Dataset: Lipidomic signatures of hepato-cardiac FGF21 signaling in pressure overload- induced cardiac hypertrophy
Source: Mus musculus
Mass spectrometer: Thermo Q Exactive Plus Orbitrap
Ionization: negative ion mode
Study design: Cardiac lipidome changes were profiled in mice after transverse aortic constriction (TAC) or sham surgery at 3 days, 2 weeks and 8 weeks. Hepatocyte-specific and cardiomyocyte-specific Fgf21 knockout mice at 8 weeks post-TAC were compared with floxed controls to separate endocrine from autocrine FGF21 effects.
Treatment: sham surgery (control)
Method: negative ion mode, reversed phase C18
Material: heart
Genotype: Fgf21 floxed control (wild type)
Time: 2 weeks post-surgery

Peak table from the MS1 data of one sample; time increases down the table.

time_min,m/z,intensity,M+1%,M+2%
16.93,213.9104,2.0e5,-,-
16.93,226.9088,1.8e5,-,-
16.93,329.1613,6.5e4,-,-
16.94,405.2684,2.0e5,21,-
16.94,312.7695,1.9e5,-,-
16.94,339.7884,9.5e4,-,-
16.94,276.9235,8.6e4,-,-
16.94,237.8169,8.5e4,-,-
16.95,342.8557,3.2e5,-,-
16.95,236.8167,3.1e5,-,-
16.95,200.8872,1.4e5,-,-
16.95,157.8998,1.4e5,-,-
16.95,200.8920,1.1e5,-,-
16.96,249.9781,7.7e4,-,-
16.97,316.7634,7.7e4,-,-
16.98,175.8651,3.6e5,-,-
16.98,340.8602,2.2e5,-,-
16.98,156.8971,2.0e5,-,-
16.98,324.7953,9.3e4,-,-
16.99,180.9721,1.9e5,-,-
16.99,287.1140,8.7e4,-,-
16.99,273.0171,8.7e4,-,-
16.99,257.1396,6.8e4,-,-
16.99,271.1191,6.7e4,-,-
16.99,459.3273,6.7e4,-,-
17.00,171.8331,7.4e4,-,-
17.00,185.0810,6.8e4,-,-
17.01,197.9623,3.3e5,-,-
17.01,241.8564,1.5e5,-,-
17.03,918.8515,1.6e5,-,-
17.03,229.8042,1.5e5,-,-
17.03,180.9884,9.1e4,-,-
17.03,349.8173,6.7e4,-,-
17.03,371.0152,6.6e4,-,-
17.05,177.8589,8.6e4,-,-
17.05,332.9986,8.4e4,-,-
17.05,358.9956,8.4e4,-,-
17.05,351.0092,8.2e4,-,-
17.06,314.8660,3.5e5,-,-
17.06,218.9880,1.4e5,-,-
17.06,160.9727,1.3e5,-,-
17.06,241.9586,7.5e4,-,-
17.06,1450.9812,7.4e4,67,-
17.06,433.0119,7.0e4,-,-
17.07,280.9140,6.6e4,-,-
17.09,219.8323,3.9e5,-,-
17.09,259.9011,3.7e5,-,-
17.09,224.8810,2.2e5,-,-
17.09,256.9064,1.7e5,-,-
17.09,244.9531,1.7e5,-,-
17.09,213.8649,1.3e5,-,-
17.09,260.8991,1.3e5,-,-
17.09,204.9128,1.2e5,-,-
17.09,289.8439,1.1e5,-,-
17.09,1448.9671,9.6e4,-,-
17.09,236.8415,7.8e4,-,-
17.09,326.8888,6.7e4,-,-
17.09,340.8870,6.6e4,-,-
17.09,340.2038,6.6e4,-,-
17.09,199.8638,6.4e4,-,-
17.09,358.9272,6.4e4,-,-
17.10,297.1533,1.6e5,29,-
17.10,159.9776,1.4e5,-,-
17.10,294.9506,1.3e5,-,-
17.10,287.8467,1.2e5,-,-
17.10,183.9257,1.1e5,-,-
17.10,176.8250,1.0e5,-,-
17.10,673.4823,9.1e4,53,-
17.10,341.7853,7.9e4,-,-
17.10,255.2331,7.2e4,-,-
17.11,217.9004,3.0e5,-,-
17.11,202.8564,2.4e5,-,-
17.11,226.8251,8.7e4,-,-
17.13,209.8221,1.9e5,-,-
17.13,356.9150,8.9e4,-,-
17.13,312.1726,6.8e4,-,-
17.14,231.8012,8.6e4,-,-
17.14,229.9007,7.8e4,-,-
17.14,699.4978,6.5e4,-,-
17.15,185.9102,1.6e5,-,-
17.15,222.8403,1.5e5,-,-
17.15,1447.9651,8.5e4,-,-
17.15,314.8609,7.4e4,-,-
17.16,277.8750,2.1e5,-,-
17.18,401.8813,1.4e5,-,-
17.18,221.8292,1.2e5,-,-
17.18,932.8671,3.0e5,69,-
17.18,341.8849,1.6e5,-,-
17.18,1449.9770,8.3e4,-,-
17.18,247.8989,8.0e4,-,-
17.19,218.8769,3.9e5,-,-
17.19,268.8758,1.6e5,-,-
17.19,958.8824,1.3e5,78,38
17.19,723.4979,1.2e5,-,-
17.19,316.8629,1.1e5,-,-
17.19,291.0077,9.6e4,-,-
17.20,174.8262,1.7e5,-,-
17.20,201.8472,1.1e5,-,-
17.20,173.8302,8.0e4,-,-
17.20,248.9603,7.9e4,-,-
